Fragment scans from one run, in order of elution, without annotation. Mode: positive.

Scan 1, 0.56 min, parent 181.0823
mass/charge Abundance
134.095 1.000
119.073 0.540
123.078 0.514
118.064 0.253
135.097 0.132
91.053 0.106
105.067 0.097
107.046 0.097
120.079 0.065
79.054 0.058
108.056 0.057
137.093 0.054
103.056 0.048
106.072 0.048
137.999 0.047
113.960 0.042
157.017 0.040
104.053 0.040

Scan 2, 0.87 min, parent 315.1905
mass/charge Abundance
315.190 1.000
123.079 0.166
267.168 0.097
313.171 0.071
235.127 0.058
91.055 0.056
138.054 0.053
259.128 0.053

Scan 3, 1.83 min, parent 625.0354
mass/charge Abundance
622.028 1.000
623.031 0.190
540.005 0.113
477.989 0.046
558.017 0.036
475.994 0.025
393.970 0.025
455.986 0.023

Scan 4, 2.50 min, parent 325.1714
mass/charge Abundance
207.112 1.000
325.174 0.526
189.101 0.126
123.079 0.087
153.053 0.065
208.106 0.061
97.063 0.060
123.013 0.060
121.100 0.057
267.120 0.057
139.009 0.054
146.069 0.054
107.085 0.049

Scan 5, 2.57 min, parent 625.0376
mass/charge Abundance
622.029 1.000
623.031 0.187
540.005 0.120
477.989 0.045
558.017 0.041
475.993 0.027
455.986 0.026
393.970 0.024

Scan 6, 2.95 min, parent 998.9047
mass/charge Abundance
188.090 1.000
170.080 0.779
232.115 0.331
128.069 0.162
189.095 0.130
171.082 0.101
350.141 0.100
375.172 0.084
171.064 0.071
420.187 0.056
214.106 0.045
146.078 0.040
100.076 0.037
144.061 0.036
111.043 0.033

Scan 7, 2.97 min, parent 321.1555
mass/charge Abundance
203.092 1.000
321.156 0.640
221.100 0.241
319.165 0.161
204.093 0.138
185.082 0.129
303.143 0.081
219.116 0.075
138.088 0.068
304.146 0.058
135.065 0.056
222.103 0.056
209.077 0.053
319.225 0.052
181.089 0.050
261.140 0.050
160.088 0.047
175.098 0.046

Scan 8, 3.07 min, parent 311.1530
mass/charge Abundance
211.104 1.000
193.096 0.863
123.079 0.450
309.170 0.447
240.113 0.335
253.139 0.293
293.149 0.283
309.133 0.283
209.126 0.239
194.100 0.220
137.063 0.192
251.124 0.192
175.084 0.179
119.085 0.171
121.102 0.167
183.061 0.153
196.100 0.153
139.076 0.146

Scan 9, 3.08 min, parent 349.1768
mass/charge Abundance
293.131 1.000
231.114 0.839
347.173 0.580
182.078 0.469
123.082 0.440
122.060 0.375
285.163 0.362

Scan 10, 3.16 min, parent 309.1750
mass/charge Abundance
209.129 1.000
193.097 0.336
147.089 0.256
210.130 0.182
191.116 0.164
112.038 0.140
211.106 0.125
101.058 0.121
109.075 0.109
253.145 0.107
123.077 0.104
250.107 0.093
83.049 0.091
251.127 0.088
293.153 0.079
163.122 0.078
253.102 0.070
190.118 0.067

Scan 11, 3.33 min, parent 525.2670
mass/charge Abundance
525.267 1.000
393.189 0.581
375.176 0.370
394.190 0.129
357.168 0.095
295.116 0.080
267.117 0.053
376.184 0.052
279.152 0.040
269.131 0.038
281.133 0.034
209.081 0.032
181.081 0.031
265.105 0.031
377.188 0.029
271.118 0.028
313.176 0.027
237.106 0.025

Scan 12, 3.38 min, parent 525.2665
mass/charge Abundance
525.266 1.000
393.188 0.536
375.178 0.253
394.195 0.095
376.189 0.069
267.122 0.068
155.067 0.058
295.110 0.053
357.164 0.049
281.137 0.042
283.116 0.040
279.116 0.034
523.238 0.034
351.134 0.030
313.171 0.028
315.152 0.026
367.106 0.026
253.135 0.025

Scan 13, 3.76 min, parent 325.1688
mass/charge Abundance
136.074 1.000
126.090 0.617
164.069 0.507
83.084 0.453
182.081 0.428
323.144 0.325
137.061 0.198
165.055 0.197
123.080 0.178
181.084 0.101
183.087 0.095
265.099 0.095
109.063 0.093
323.186 0.093
169.086 0.091
122.062 0.089
305.148 0.080
263.160 0.075

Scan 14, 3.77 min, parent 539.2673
mass/charge Abundance
539.266 1.000
481.263 0.150
267.120 0.092
309.130 0.070
295.150 0.065
537.256 0.055
295.115 0.051
269.135 0.049
223.089 0.048
289.146 0.048
279.121 0.042
323.143 0.042
253.140 0.041
339.137 0.036
482.274 0.036
263.166 0.035
311.142 0.034
210.080 0.033

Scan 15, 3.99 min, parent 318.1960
mass/charge Abundance
196.096 1.000
108.080 0.451
136.075 0.240
89.059 0.146
123.081 0.111
171.116 0.085
257.157 0.065
133.087 0.063
173.132 0.059
168.100 0.059
120.078 0.052
169.101 0.051
175.110 0.050
229.145 0.049
301.159 0.049
197.096 0.047
126.090 0.046
73.028 0.045

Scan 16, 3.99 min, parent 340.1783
mass/charge Abundance
164.069 1.000
209.079 0.931
136.074 0.514
165.072 0.350
183.060 0.275
337.675 0.251
338.163 0.222
121.063 0.219
95.085 0.218
124.079 0.195
196.095 0.194
182.077 0.192
157.101 0.182
251.088 0.173
181.091 0.163
189.043 0.157
277.092 0.155
144.101 0.150

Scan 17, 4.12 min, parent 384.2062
mass/charge Abundance
384.205 1.000
177.112 0.120
133.086 0.114
381.702 0.111
89.059 0.106
233.066 0.096
251.079 0.070
123.079 0.065
123.041 0.062
223.094 0.059
189.043 0.057
183.063 0.056
255.123 0.055
124.077 0.054
381.197 0.054
163.030 0.051
95.049 0.049
175.115 0.049

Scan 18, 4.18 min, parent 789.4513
mass/charge Abundance
789.452 1.000
415.195 0.006

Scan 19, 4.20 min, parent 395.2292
mass/charge Abundance
89.059 1.000
272.128 0.814
177.116 0.673
133.085 0.406
209.078 0.392
223.093 0.349
167.071 0.313
393.214 0.236
251.088 0.230
208.098 0.217
255.120 0.214
126.092 0.212
99.044 0.187
375.201 0.181
163.076 0.178
224.105 0.170
184.134 0.165
211.093 0.154

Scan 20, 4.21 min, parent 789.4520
mass/charge Abundance
789.452 1.000
415.203 0.017
403.193 0.016
123.043 0.013
395.167 0.013
399.205 0.011
431.196 0.011
413.194 0.011
485.233 0.010
163.039 0.010
399.249 0.009
484.240 0.009
466.166 0.008
323.149 0.008
409.188 0.008
133.083 0.008
381.155 0.008
137.059 0.008

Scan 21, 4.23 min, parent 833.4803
mass/charge Abundance
833.480 1.000
133.085 0.008
182.082 0.006
123.042 0.006

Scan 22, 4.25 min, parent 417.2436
mass/charge Abundance
89.060 1.000
133.086 0.528
177.113 0.323
295.166 0.272
255.123 0.234
249.160 0.176
168.102 0.134
194.107 0.133
123.043 0.123
144.079 0.122
209.081 0.115
277.156 0.089
391.200 0.074
223.094 0.073
235.150 0.067
197.078 0.062
207.106 0.062
331.179 0.061

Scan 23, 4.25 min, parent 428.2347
mass/charge Abundance
428.235 1.000
425.726 0.060
425.226 0.059
209.082 0.056
239.107 0.055
426.227 0.052
177.110 0.051
89.059 0.046
189.044 0.046
233.071 0.042
133.086 0.041
197.078 0.038
207.054 0.034
240.109 0.031
181.084 0.031
225.074 0.027
195.101 0.027
166.086 0.026

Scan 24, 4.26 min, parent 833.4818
mass/charge Abundance
833.480 1.000
182.082 0.026
209.081 0.019
267.121 0.017
133.085 0.017
383.167 0.013
255.124 0.012
489.222 0.011
279.123 0.010
455.226 0.010
175.097 0.009
211.097 0.009
459.225 0.009
155.074 0.009
417.220 0.008
89.064 0.008
454.228 0.008
507.262 0.008

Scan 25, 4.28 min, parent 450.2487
mass/charge Abundance
450.248 1.000
447.239 0.110
447.742 0.085
133.087 0.060
89.059 0.045
448.240 0.029
177.112 0.028
277.099 0.026
233.072 0.024
144.078 0.020
425.225 0.020
267.124 0.018
240.116 0.017
218.101 0.016
189.043 0.016
251.082 0.016
425.735 0.015
221.142 0.013

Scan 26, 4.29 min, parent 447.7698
mass/charge Abundance
133.086 1.000
89.060 0.861
177.113 0.624
144.078 0.366
425.230 0.271
233.070 0.258
240.115 0.256
251.082 0.193
321.123 0.155
196.088 0.152
262.127 0.151
428.319 0.128
221.141 0.127
277.097 0.124
166.095 0.120
207.053 0.118
111.044 0.117
209.082 0.110

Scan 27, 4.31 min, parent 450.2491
mass/charge Abundance
450.249 1.000
447.238 0.147
133.087 0.085
89.058 0.059
447.740 0.049
177.113 0.049
448.241 0.042
233.072 0.032
209.084 0.022
123.083 0.021
425.226 0.020
403.216 0.019
196.094 0.018
279.125 0.018
189.048 0.018
144.080 0.017
251.084 0.017
265.107 0.017

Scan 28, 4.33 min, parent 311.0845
mass/charge Abundance
156.078 1.000
108.045 0.368
156.012 0.364
311.084 0.164
92.050 0.151
245.106 0.106
154.062 0.102
218.025 0.086
173.060 0.079
155.070 0.068
157.081 0.067
230.082 0.041
127.051 0.038
141.054 0.033
157.015 0.023
109.048 0.020

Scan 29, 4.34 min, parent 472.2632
mass/charge Abundance
472.264 1.000
469.255 0.115
469.755 0.064
89.060 0.054
144.078 0.034
133.087 0.031
267.122 0.022
470.254 0.017
209.079 0.017
233.071 0.017
181.086 0.016
177.115 0.015
240.113 0.013
447.236 0.012
251.083 0.011
255.121 0.011
218.104 0.010
179.106 0.010

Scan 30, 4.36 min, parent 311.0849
mass/charge Abundance
156.078 1.000
108.045 0.375
156.013 0.334
92.050 0.208
311.084 0.134
245.106 0.106
154.062 0.098
218.025 0.087
173.060 0.083
155.070 0.067
157.081 0.059
141.054 0.047
230.082 0.045
127.051 0.030
109.048 0.028
157.016 0.025

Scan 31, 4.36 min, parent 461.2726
mass/charge Abundance
133.087 1.000
89.060 0.748
177.113 0.408
459.292 0.199
137.061 0.180
221.140 0.155
261.137 0.154
181.085 0.134
134.090 0.133
123.041 0.118
123.081 0.116
166.088 0.116
124.079 0.113
435.228 0.106
135.118 0.101
115.077 0.100
209.082 0.097
107.070 0.095

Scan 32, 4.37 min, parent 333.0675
mass/charge Abundance
257.131 1.000
285.128 0.272
229.136 0.228
243.116 0.221
258.136 0.148
214.124 0.098
228.096 0.082
212.110 0.074
303.136 0.070
286.130 0.053
215.119 0.053
218.102 0.053
230.134 0.053
189.048 0.052
240.108 0.050
207.113 0.045
251.083 0.043
277.097 0.043

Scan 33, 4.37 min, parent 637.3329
mass/charge Abundance
344.178 1.000
637.331 0.434
343.170 0.381
633.847 0.305
345.181 0.285
634.351 0.245
469.263 0.241
311.084 0.137
512.247 0.131
634.852 0.095
470.271 0.075
329.156 0.069
133.086 0.068
333.067 0.066
346.187 0.063
513.253 0.050
303.140 0.048
510.229 0.045

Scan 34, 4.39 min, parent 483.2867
mass/charge Abundance
133.087 1.000
89.060 0.899
345.150 0.668
168.068 0.455
361.192 0.448
349.144 0.446
138.092 0.440
177.113 0.390
182.083 0.270
289.122 0.232
144.078 0.161
102.068 0.140
221.142 0.130
124.079 0.106
267.127 0.097
166.093 0.089
134.091 0.084
304.120 0.071

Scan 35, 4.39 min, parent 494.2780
mass/charge Abundance
494.277 1.000
491.267 0.064
491.770 0.055
177.115 0.033
133.087 0.032
89.060 0.029
144.079 0.021
492.271 0.020
123.043 0.012
196.087 0.011
181.088 0.011
218.101 0.011
197.082 0.010
221.138 0.010
263.127 0.009
134.090 0.008
207.054 0.008
137.059 0.008

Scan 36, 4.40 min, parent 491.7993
mass/charge Abundance
133.087 1.000
89.060 0.931
177.113 0.591
346.154 0.540
123.043 0.332
251.085 0.297
209.081 0.285
144.078 0.283
345.156 0.266
197.080 0.251
137.058 0.230
199.095 0.219
181.088 0.207
174.073 0.200
196.093 0.200
267.126 0.191
271.118 0.190
255.127 0.183

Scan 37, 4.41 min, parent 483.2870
mass/charge Abundance
361.193 1.000
345.151 0.427
133.087 0.308
89.061 0.244
349.146 0.238
182.085 0.210
168.067 0.203
138.093 0.165
362.194 0.133
343.180 0.122
177.114 0.110
289.127 0.108
267.124 0.072
144.079 0.063
313.149 0.060
108.046 0.055
131.072 0.055
283.120 0.054

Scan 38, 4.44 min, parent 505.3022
mass/charge Abundance
133.087 1.000
89.060 0.746
177.114 0.502
144.079 0.235
102.069 0.133
166.093 0.123
221.140 0.113
502.227 0.094
123.043 0.093
124.083 0.087
123.081 0.083
80.053 0.081
131.073 0.080
134.091 0.080
347.131 0.070
287.152 0.067
255.122 0.059
111.045 0.056

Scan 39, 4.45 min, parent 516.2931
mass/charge Abundance
516.292 1.000
513.281 0.054
133.087 0.053
513.782 0.044
89.061 0.038
177.115 0.028
514.280 0.024
166.090 0.015
181.087 0.013
144.077 0.013
221.141 0.012
209.084 0.011
343.169 0.010
491.268 0.010
197.081 0.010
134.090 0.010
491.775 0.009
297.134 0.008

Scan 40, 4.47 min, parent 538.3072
mass/charge Abundance
538.307 1.000
535.299 0.046
535.800 0.036
133.088 0.032
89.060 0.028
177.115 0.020
144.079 0.018
166.092 0.012
536.298 0.010
221.142 0.009
536.799 0.006

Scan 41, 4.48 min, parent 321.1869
mass/charge Abundance
150.093 1.000
136.077 0.809
108.082 0.781
168.104 0.556
178.089 0.417
196.099 0.310
126.093 0.291
83.086 0.245
151.096 0.102
233.168 0.098
169.107 0.089
134.098 0.075
148.075 0.071
137.079 0.066
166.089 0.064
123.081 0.058
179.093 0.043
261.168 0.043

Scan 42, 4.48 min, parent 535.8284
mass/charge Abundance
133.087 1.000
177.116 0.648
89.060 0.600
144.078 0.341
166.093 0.279
221.142 0.145
181.083 0.117
262.130 0.109
197.082 0.108
375.202 0.108
237.111 0.103
134.091 0.102
251.131 0.101
123.041 0.101
277.108 0.096
267.127 0.089
103.040 0.088
481.269 0.084

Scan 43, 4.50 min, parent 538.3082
mass/charge Abundance
538.308 1.000
133.088 0.234
89.060 0.135
177.115 0.071
535.296 0.057
102.069 0.054
535.802 0.040
124.082 0.040
155.102 0.024
80.056 0.024
73.030 0.023
87.045 0.023
221.141 0.023
134.092 0.021
536.300 0.020
131.071 0.018
267.125 0.018
144.080 0.017

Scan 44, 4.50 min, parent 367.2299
mass/charge Abundance
184.136 1.000
138.093 0.205
156.104 0.153
126.091 0.120
123.082 0.087
110.061 0.081
196.099 0.076
164.074 0.071
154.124 0.067
209.082 0.063
95.087 0.061
184.099 0.061
182.085 0.056
185.140 0.055
97.066 0.053
110.098 0.052
166.089 0.045
124.077 0.045

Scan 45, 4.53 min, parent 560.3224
mass/charge Abundance
560.322 1.000
133.088 0.048
557.313 0.033
89.060 0.029
177.115 0.025
557.815 0.023
144.078 0.021
558.318 0.016
209.083 0.009
123.042 0.007
221.142 0.007
188.105 0.006
166.094 0.006
267.123 0.006

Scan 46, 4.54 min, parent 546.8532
mass/charge Abundance
133.088 1.000
89.061 0.797
177.115 0.514
545.301 0.363
144.079 0.239
103.041 0.210
124.081 0.152
255.124 0.138
102.069 0.133
166.094 0.115
221.144 0.112
123.043 0.101
131.072 0.100
146.096 0.079
87.047 0.079
197.081 0.078
265.168 0.078
80.055 0.072

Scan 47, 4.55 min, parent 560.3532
mass/charge Abundance
133.088 1.000
89.061 0.735
102.069 0.331
124.082 0.303
177.116 0.269
73.029 0.150
87.045 0.135
80.055 0.120
146.096 0.117
155.101 0.090
131.072 0.061
221.143 0.053
557.815 0.050
117.092 0.048
557.315 0.044
181.087 0.042
90.064 0.041
134.091 0.038

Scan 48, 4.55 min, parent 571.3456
mass/charge Abundance
133.088 1.000
177.115 0.558
89.061 0.557
144.079 0.330
221.143 0.159
166.093 0.142
568.317 0.078
87.045 0.073
124.082 0.065
479.257 0.056
131.074 0.053
102.068 0.050
569.323 0.047
134.092 0.044
155.102 0.041
178.119 0.041
188.105 0.040
90.064 0.038

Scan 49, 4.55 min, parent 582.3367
mass/charge Abundance
582.337 1.000
133.088 0.034
89.061 0.029
579.326 0.028
144.079 0.024
579.830 0.022
177.116 0.018
166.093 0.014
580.331 0.013
221.144 0.006

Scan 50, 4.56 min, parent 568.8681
mass/charge Abundance
133.088 1.000
89.061 0.663
177.115 0.504
567.313 0.321
144.079 0.220
221.143 0.134
166.093 0.106
102.069 0.089
87.044 0.087
131.072 0.087
134.091 0.071
155.102 0.060
124.081 0.060
375.206 0.053
287.152 0.047
90.064 0.046
209.082 0.045
197.081 0.043

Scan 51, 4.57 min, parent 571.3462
mass/charge Abundance
133.088 1.000
89.061 0.704
177.116 0.451
144.079 0.248
166.093 0.136
221.143 0.127
134.092 0.078
102.069 0.078
568.323 0.077
124.083 0.066
87.046 0.059
103.040 0.055
463.259 0.050
80.055 0.047
311.158 0.046
569.315 0.044
188.106 0.044
181.086 0.044

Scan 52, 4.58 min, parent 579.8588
mass/charge Abundance
133.088 1.000
89.061 0.747
177.116 0.351
102.069 0.337
124.083 0.269
146.097 0.117
87.045 0.110
80.055 0.087
155.102 0.073
73.029 0.072
144.080 0.061
221.143 0.056
131.073 0.051
117.092 0.047
111.074 0.046
134.092 0.041
103.041 0.038
166.093 0.035

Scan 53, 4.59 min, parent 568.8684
mass/charge Abundance
133.088 1.000
89.061 0.501
177.116 0.395
567.314 0.294
103.040 0.191
144.079 0.186
137.060 0.152
102.069 0.150
124.082 0.148
221.142 0.140
80.055 0.122
131.073 0.119
295.156 0.111
87.045 0.104
181.086 0.089
323.154 0.083
166.093 0.080
123.043 0.080

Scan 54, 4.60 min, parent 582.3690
mass/charge Abundance
133.088 1.000
89.061 0.874
177.115 0.317
124.083 0.308
102.069 0.293
80.056 0.199
146.097 0.150
87.045 0.135
155.102 0.115
73.029 0.107
134.092 0.092
131.072 0.081
111.075 0.071
579.339 0.053
221.142 0.047
558.038 0.045
175.099 0.042
123.044 0.036

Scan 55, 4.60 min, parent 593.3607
mass/charge Abundance
133.088 1.000
89.061 0.615
177.116 0.532
144.080 0.361
221.143 0.230
166.093 0.203
343.173 0.139
134.093 0.129
87.045 0.115
124.083 0.095
591.333 0.082
590.326 0.082
102.070 0.075
589.832 0.067
567.315 0.065
265.171 0.062
155.102 0.061
287.156 0.058

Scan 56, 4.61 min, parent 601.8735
mass/charge Abundance
133.088 1.000
89.061 0.678
177.116 0.343
124.083 0.208
102.070 0.194
80.056 0.134
155.102 0.130
146.096 0.100
144.079 0.079
221.144 0.079
87.046 0.076
73.029 0.073
166.093 0.048
134.091 0.044
117.093 0.043
111.075 0.042
103.040 0.041
131.072 0.038

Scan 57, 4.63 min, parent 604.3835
mass/charge Abundance
133.089 1.000
89.061 0.748
177.116 0.330
124.083 0.291
102.069 0.275
87.045 0.146
155.103 0.111
80.056 0.098
146.097 0.088
134.092 0.071
73.029 0.063
601.342 0.058
111.075 0.054
221.143 0.052
181.088 0.045
199.129 0.038
90.065 0.038
301.163 0.036

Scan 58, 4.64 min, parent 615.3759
mass/charge Abundance
133.089 1.000
89.061 0.628
177.116 0.521
144.080 0.331
166.094 0.198
611.840 0.120
612.344 0.115
221.144 0.112
188.106 0.082
131.073 0.071
134.092 0.065
137.059 0.059
102.069 0.058
613.361 0.053
87.046 0.051
103.040 0.051
90.064 0.049
123.046 0.048

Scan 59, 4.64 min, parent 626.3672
mass/charge Abundance
626.367 1.000
623.050 0.696
624.053 0.177
133.089 0.126
89.061 0.076
541.025 0.072
177.116 0.070
468.262 0.039
623.356 0.037
301.162 0.034
622.048 0.033
593.348 0.025
144.079 0.024
559.038 0.022
124.083 0.021
479.006 0.021
102.069 0.020
540.025 0.020

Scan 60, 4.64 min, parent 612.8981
mass/charge Abundance
133.089 1.000
89.062 0.727
177.116 0.697
611.343 0.413
144.080 0.280
102.070 0.144
166.093 0.141
103.040 0.121
221.146 0.118
87.045 0.105
175.099 0.094
124.083 0.090
155.103 0.084
131.074 0.067
188.107 0.061
267.128 0.060
178.119 0.057
123.044 0.055

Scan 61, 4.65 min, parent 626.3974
mass/charge Abundance
623.051 1.000
133.089 0.510
89.061 0.337
624.053 0.250
177.117 0.178
102.069 0.155
124.083 0.145
541.024 0.112
468.264 0.092
593.351 0.068
87.045 0.066
155.102 0.061
146.097 0.061
80.056 0.058
301.163 0.052
479.006 0.040
73.029 0.038
144.082 0.033

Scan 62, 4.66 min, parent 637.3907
mass/charge Abundance
133.089 1.000
89.061 0.647
177.116 0.525
144.080 0.323
166.095 0.234
221.144 0.181
634.361 0.135
633.861 0.121
188.107 0.081
124.084 0.067
131.073 0.064
155.103 0.064
265.173 0.064
134.092 0.063
87.046 0.061
178.119 0.057
634.861 0.053
122.066 0.051

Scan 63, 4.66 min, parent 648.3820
mass/charge Abundance
648.382 1.000
133.089 0.048
645.372 0.034
177.117 0.032
144.080 0.024
89.061 0.022
166.095 0.018
645.874 0.018
221.145 0.014
646.377 0.011
188.106 0.009

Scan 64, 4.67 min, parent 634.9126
mass/charge Abundance
133.089 1.000
89.061 0.684
177.118 0.537
633.356 0.374
144.079 0.228
221.144 0.157
166.094 0.146
87.046 0.114
124.083 0.104
188.108 0.095
155.101 0.066
175.100 0.065
131.072 0.064
137.060 0.050
283.125 0.049
146.096 0.048
80.055 0.047
512.251 0.046

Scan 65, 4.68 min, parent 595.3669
mass/charge Abundance
470.279 1.000
345.191 0.691
595.367 0.690
471.282 0.287
344.183 0.211
346.194 0.158
343.176 0.088
593.351 0.067
166.090 0.048
472.285 0.041
180.105 0.032
468.264 0.032
469.269 0.032
126.094 0.030

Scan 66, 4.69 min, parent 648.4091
mass/charge Abundance
133.089 1.000
89.061 0.538
177.116 0.352
102.070 0.245
124.083 0.211
155.102 0.155
87.046 0.112
80.056 0.100
146.097 0.091
221.145 0.083
645.371 0.075
131.073 0.063
73.030 0.056
175.101 0.051
117.094 0.049
90.065 0.046
111.075 0.045
134.091 0.043

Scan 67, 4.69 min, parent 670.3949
mass/charge Abundance
670.395 1.000
133.088 0.047
667.384 0.040
177.117 0.033
89.061 0.032
144.080 0.029
166.094 0.023
667.886 0.022
668.385 0.014
188.107 0.012
221.142 0.009
210.122 0.005

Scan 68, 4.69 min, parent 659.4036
mass/charge Abundance
133.089 1.000
89.061 0.619
177.117 0.559
144.080 0.392
166.094 0.285
221.145 0.167
656.378 0.114
655.874 0.107
188.107 0.090
87.045 0.073
102.070 0.073
134.093 0.070
657.376 0.061
656.881 0.056
131.074 0.055
178.120 0.051
175.101 0.047
210.121 0.045

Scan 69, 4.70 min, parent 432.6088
mass/charge Abundance
89.061 1.000
133.089 0.802
80.056 0.275
73.029 0.236
102.070 0.224
177.118 0.218
430.345 0.193
248.097 0.141
87.046 0.137
124.084 0.135
308.153 0.133
123.043 0.127
209.083 0.083
123.085 0.069
139.012 0.065
121.104 0.058
117.095 0.049
253.111 0.049

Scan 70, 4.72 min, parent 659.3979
mass/charge Abundance
133.087 1.000
89.061 0.920
144.079 0.467
177.114 0.466
166.091 0.260
657.386 0.228
656.366 0.180
221.142 0.159
103.039 0.158
124.083 0.153
209.080 0.142
237.114 0.123
102.067 0.115
655.853 0.113
325.173 0.102
131.072 0.099
134.090 0.097
659.389 0.095

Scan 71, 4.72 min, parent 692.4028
mass/charge Abundance
692.403 1.000
133.088 0.069
177.115 0.035
144.079 0.032
689.394 0.032
89.061 0.030
166.092 0.029
689.894 0.021
188.106 0.015
430.336 0.011
690.393 0.010
221.142 0.010
134.090 0.006
329.165 0.006
197.080 0.005
87.046 0.005

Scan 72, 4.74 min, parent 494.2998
mass/charge Abundance
414.342 1.000
396.331 0.482
415.345 0.295
397.334 0.162
494.299 0.098
416.348 0.050
398.339 0.027

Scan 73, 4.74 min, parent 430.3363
mass/charge Abundance
430.337 1.000
128.071 0.192
161.135 0.037
273.225 0.031
255.214 0.028
140.108 0.023
100.076 0.023
412.328 0.014
147.119 0.013
156.104 0.013
274.227 0.010
129.074 0.009
133.100 0.009
107.086 0.008
110.060 0.007
158.120 0.007
189.166 0.006
121.065 0.006

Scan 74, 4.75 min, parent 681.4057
mass/charge Abundance
133.086 1.000
89.060 0.515
144.078 0.458
177.115 0.359
430.337 0.301
166.091 0.289
678.383 0.189
431.339 0.170
124.081 0.125
221.138 0.119
113.060 0.116
102.066 0.109
131.072 0.091
209.079 0.082
237.114 0.080
134.090 0.079
677.874 0.067
323.146 0.067

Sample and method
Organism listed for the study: Homo sapiens
Mass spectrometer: maXis
Preparation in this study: Ethanol extraction of food, fecal and plasma samples; C18 reversed-phase UHPLC, positive polarity, Bruker maXis Impact qTOF LC-MS/MS.
Run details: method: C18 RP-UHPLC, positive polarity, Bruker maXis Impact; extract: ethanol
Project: CIAO C18-LC-MS/MS Positive Polarity
Accession: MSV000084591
